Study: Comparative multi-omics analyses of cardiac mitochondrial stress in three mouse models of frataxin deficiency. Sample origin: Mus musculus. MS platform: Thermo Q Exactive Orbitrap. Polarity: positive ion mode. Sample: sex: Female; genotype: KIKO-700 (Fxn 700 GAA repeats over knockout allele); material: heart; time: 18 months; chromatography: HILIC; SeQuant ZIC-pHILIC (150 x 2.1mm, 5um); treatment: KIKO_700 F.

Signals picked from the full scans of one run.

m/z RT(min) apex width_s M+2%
138.091 2.80 4.6e5 11 -
146.081 2.94 1.3e6 8 -
90.055 2.94 1.1e6 4 -
288.217 2.96 6.1e6 7 1
83.060 2.96 5.4e6 64 -
151.097 2.96 2.7e6 5 -
168.123 2.96 1.0e6 5 -
244.191 2.96 9.1e5 5 -
173.079 2.96 9.1e5 5 -
226.180 2.96 7.3e5 5 -
360.275 2.96 6.8e5 8 -
192.087 2.96 5.8e5 5 -
358.259 2.96 5.5e5 8 -
533.326 2.98 6.7e5 11 -
286.201 2.98 5.7e5 7 -
310.201 2.98 4.4e5 7 -
247.167 3.00 3.1e6 11 1
124.087 3.00 9.0e5 12 -
274.201 3.00 7.5e5 7 11
332.243 3.00 6.8e5 8 -
122.081 3.07 1.1e6 49 -
181.029 3.07 9.3e5 58 -
162.113 3.09 7.7e5 21 -
298.097 3.26 1.1e6 30 -
81.045 3.31 1.9e6 20 -
338.052 3.33 4.8e5 37 11
260.186 3.44 4.4e6 43 -
81.045 3.44 1.9e6 14 -
171.149 3.44 1.3e6 13 -
114.066 3.50 6.0e6 177 -
123.055 3.52 3.0e7 26 -
146.081 3.52 9.8e6 10 -
83.060 3.52 4.4e6 8 -
136.062 3.57 9.8e5 90 -
81.045 3.59 1.8e6 8 -
176.092 3.59 7.3e5 25 -
158.081 3.61 1.2e6 22 -
146.081 3.66 1.2e7 13 -
147.085 3.66 7.8e5 25 -
153.066 3.68 6.6e5 26 -
81.045 3.83 1.9e6 17 -
250.094 3.99 4.2e5 24 -
176.092 4.19 2.7e6 11 -
83.060 4.28 4.0e6 8 -
176.092 4.30 3.4e6 7 -
158.081 4.32 1.7e6 33 -
176.092 4.39 3.4e6 5 -
118.086 4.48 7.0e5 15 -
136.062 4.52 8.3e5 11 -
302.196 4.52 4.3e5 41 -
246.170 4.54 3.4e6 37 5
81.045 4.54 1.9e6 19 -
134.081 4.56 1.0e6 5 -
247.167 4.65 1.5e6 147 -
83.060 4.70 3.8e6 8 -
134.081 4.78 6.6e6 17 1
130.159 4.81 2.1e6 25 -
118.086 4.81 7.9e5 34 -
116.071 4.81 4.2e5 20 -
122.081 4.83 1.0e6 103 -
81.045 4.92 1.9e6 30 -
244.154 4.92 1.3e6 20 -
257.100 4.94 1.4e6 18 -
217.107 4.96 7.2e5 16 -
252.144 4.96 6.4e5 17 -
235.118 4.96 6.4e5 17 -
240.102 5.00 2.7e6 19 1
174.128 5.00 5.4e5 26 -
208.100 5.02 2.0e7 17 5
126.022 5.02 7.4e5 17 5
225.127 5.02 4.5e5 17 -
415.193 5.02 3.9e5 12 10
230.082 5.04 1.9e6 19 5
150.113 5.11 4.0e6 11 -
122.081 5.11 1.0e6 6 -
475.197 5.15 5.6e5 10 -
83.060 5.17 7.0e6 37 -
165.051 5.17 1.2e6 72 -
254.136 5.19 5.0e5 16 -
232.154 5.25 6.3e7 18 1
105.042 5.27 6.2e5 68 -
268.085 5.33 6.8e5 18 -
160.133 5.33 5.5e5 16 -
114.066 5.35 4.6e6 13 -
290.086 5.35 2.1e6 18 -
633.169 5.35 4.6e5 18 -
268.104 5.37 2.7e8 19 1
269.102 5.37 2.7e6 20 -
234.077 5.37 1.0e6 18 -
186.074 5.39 7.6e5 14 -
82.053 5.39 4.5e5 12 -
479.192 5.39 4.1e5 20 -
83.060 5.41 6.4e6 14 -
350.095 5.41 9.5e5 24 14
105.042 5.41 6.1e5 99 -
268.092 5.43 1.3e6 20 -
230.139 5.47 1.5e6 16 -
407.099 5.47 5.2e5 25 -
136.062 5.51 2.6e7 27 -
114.091 5.51 8.0e5 117 -
137.059 5.53 4.9e5 27 -
83.060 5.59 6.3e6 45 -
276.180 5.59 4.7e6 15 1
118.086 5.59 1.6e6 50 -
132.077 5.59 7.7e5 5 -
180.138 5.59 6.0e5 45 -
165.051 5.64 1.5e6 18 -
172.119 5.70 8.6e5 17 -
236.165 5.70 7.0e5 25 -
82.053 5.70 4.4e5 187 -
132.077 5.72 5.8e5 5 -
123.055 5.74 2.1e6 96 -
114.066 5.79 1.6e7 18 -
227.125 5.79 1.1e6 12 -
136.048 5.79 7.5e5 17 -
210.134 5.81 1.4e6 16 1
132.077 5.90 4.1e5 4 -
230.139 5.94 7.8e5 16 -
240.121 6.00 3.9e5 15 -
218.139 6.03 4.0e7 14 1
146.118 6.05 1.3e7 17 -
158.118 6.05 5.3e6 14 -
147.121 6.05 9.3e5 17 -
95.060 6.05 7.3e5 276 -
216.171 6.05 6.8e5 11 -
122.081 6.07 1.8e6 63 -
241.155 6.13 6.9e6 18 1
457.302 6.19 1.4e6 10 -
229.155 6.22 1.1e8 16 1
251.137 6.22 1.9e6 14 -
159.028 6.24 2.5e6 5 -
230.152 6.26 8.6e5 16 -
229.143 6.26 7.3e5 15 -
181.029 6.28 3.6e6 65 -
118.086 6.28 6.1e5 9 -
276.181 6.32 1.6e6 15 -
137.046 6.39 2.7e7 18 -
295.066 6.39 1.7e6 13 -
200.054 6.41 1.7e6 18 -
175.002 6.41 7.1e5 18 7
276.041 6.41 4.0e5 15 -
159.028 6.43 7.3e6 17 -
122.081 6.45 1.7e6 19 -
184.057 6.51 5.4e5 23 -
203.063 6.51 5.2e5 19 -
225.084 6.51 3.8e5 23 -
83.060 6.54 5.5e6 22 -
200.034 6.54 8.5e5 22 -
174.160 6.56 7.7e5 17 -
145.105 6.56 6.4e5 5 -
241.061 6.58 5.9e5 22 -
83.060 6.60 4.6e6 9 -
181.029 6.62 3.7e6 9 -
202.155 6.62 1.2e6 17 -
144.102 6.69 1.3e7 16 -
76.076 6.71 1.7e6 5 -
162.076 6.73 4.5e5 13 -
262.165 6.75 2.7e6 10 1
136.062 6.75 2.1e6 43 -
219.171 6.75 1.7e6 8 -
118.086 6.75 8.9e5 40 -
166.086 6.80 1.3e7 13 -
151.144 6.80 7.9e6 11 -
120.081 6.80 3.8e6 13 47
76.076 6.80 3.5e6 10 -
118.123 6.86 3.9e5 18 -
279.191 6.90 4.7e5 9 -
204.115 6.97 2.4e6 16 -
205.121 6.99 1.2e6 11 -
85.028 6.99 6.4e5 9 -
204.123 7.01 3.7e8 16 1
407.239 7.01 7.1e6 11 3
86.096 7.01 1.3e6 15 -
132.102 7.03 1.5e7 14 -
83.060 7.03 7.6e6 24 -
226.105 7.03 4.4e6 15 -
145.050 7.03 7.0e5 16 -
173.129 7.03 4.1e5 13 -
204.110 7.05 9.5e5 15 -
432.271 7.05 5.0e5 14 -
321.202 7.11 9.8e5 10 -
196.133 7.15 8.1e5 43 -
215.139 7.17 6.9e5 44 -
178.072 7.17 4.8e5 16 -
186.113 7.17 4.2e5 15 -
140.068 7.19 1.2e6 14 -
118.086 7.22 4.7e7 14 -
138.043 7.22 5.0e5 17 -
269.088 7.24 1.5e7 16 1
220.118 7.24 7.0e6 15 1
559.151 7.24 2.9e6 12 5
537.169 7.24 2.3e6 14 5
137.046 7.26 3.4e7 17 -
176.139 7.26 3.9e6 14 1
218.139 7.26 1.5e6 12 -
242.100 7.28 1.7e6 12 -
291.070 7.32 8.3e6 20 1
332.097 7.32 1.6e6 20 -
307.044 7.32 1.1e6 19 -
123.055 7.34 1.8e6 69 -
